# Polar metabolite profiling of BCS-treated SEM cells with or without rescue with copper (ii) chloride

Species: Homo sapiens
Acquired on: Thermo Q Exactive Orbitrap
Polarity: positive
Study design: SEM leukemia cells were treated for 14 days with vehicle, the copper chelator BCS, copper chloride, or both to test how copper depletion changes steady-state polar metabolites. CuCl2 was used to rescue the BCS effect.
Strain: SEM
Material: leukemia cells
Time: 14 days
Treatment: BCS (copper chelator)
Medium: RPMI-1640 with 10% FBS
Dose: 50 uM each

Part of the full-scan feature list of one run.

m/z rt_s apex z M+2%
399.099 799 9.6e4 - -
279.011 800 4.1e5 - -
257.029 800 1.1e5 - -
239.019 802 6.8e4 - -
710.503 809 7.3e4 - -
164.085 812 2.9e5 - -
110.071 812 1.7e5 - -
988.405 814 9.6e4 - -
157.170 814 7.2e4 - -
988.641 815 1.9e5 - -
988.700 815 1.6e5 - -
933.775 815 1.3e5 - -
933.830 815 8.2e4 - -
988.582 817 1.4e5 - -
933.664 817 1.4e5 - -
884.677 817 6.7e4 - -
988.877 818 1.6e5 - -
988.760 818 1.3e5 - -
988.465 822 1.5e5 - -
933.720 823 1.0e5 - -
988.347 823 6.4e4 - -
73.065 825 8.1e4 - -
933.884 828 1.5e5 - -
988.936 829 7.8e4 - -
988.818 831 1.3e5 - -
988.524 832 1.6e5 - -
621.564 834 1.3e5 - -
709.643 834 7.4e4 - -
118.079 835 7.6e5 - -
246.181 835 3.8e5 1 -
304.065 835 1.9e5 - -
360.032 835 1.7e5 - -
164.091 835 1.5e5 - -
366.039 835 1.4e5 - -
276.071 835 7.1e4 - -
84.081 837 1.1e5 - -
617.818 837 8.2e4 - -
621.063 837 6.8e4 - -
154.124 838 4.4e5 - -
177.109 838 2.2e5 - -
136.100 838 2.2e5 - -
169.094 838 6.6e4 - -
366.213 838 6.5e4 - -
137.116 840 1.9e5 - -
90.094 840 1.9e5 - -
191.077 840 6.6e4 - -
199.091 841 1.8e5 - -
148.116 841 1.2e5 - -
154.130 841 1.1e5 - -
714.638 846 1.6e5 - -
714.972 846 8.5e4 - -
779.512 847 1.1e5 - -
714.805 849 1.6e5 - -
827.918 849 7.0e4 - -
714.721 854 1.4e5 - -
210.100 854 9.9e4 - -
714.554 854 9.8e4 - -
710.503 860 9.9e4 - -
205.118 861 1.8e5 - -
175.107 863 1.4e5 - -
304.899 863 8.3e4 - -
175.110 864 4.1e5 - -
709.786 864 1.9e5 - -
621.439 864 1.6e5 - -
70.065 864 1.5e5 - -
712.072 864 1.2e5 - -
779.421 864 8.8e4 - -
187.108 864 8.2e4 - -
779.604 864 7.2e4 - -
279.093 864 6.8e4 - -
175.129 866 1.6e5 - -
115.075 867 1.1e5 - -
311.179 867 9.9e4 - -
709.641 867 9.4e4 - -
130.097 869 6.5e5 - -
175.112 869 5.0e5 - -
185.118 869 2.4e5 - -
253.096 869 1.6e5 - -
712.359 869 1.1e5 - -
238.115 869 7.9e4 - -
73.064 869 6.9e4 - -
158.092 870 6.9e5 1 -
175.127 870 5.9e5 - -
199.169 870 2.8e5 - -
709.929 870 2.7e5 - -
710.073 870 2.6e5 - -
185.136 870 2.4e5 - -
714.888 870 1.0e5 - -
712.215 870 1.0e5 - -
386.205 870 7.8e4 - -
174.001 870 7.3e4 - -
218.186 872 5.1e5 - -
167.104 872 2.6e5 - -
187.131 872 1.5e5 - -
75.075 872 1.4e5 - -
97.991 872 1.1e5 - -
122.084 872 1.0e5 - -
213.075 872 8.7e4 - -
181.122 872 8.3e4 - -
158.118 872 8.0e4 - -
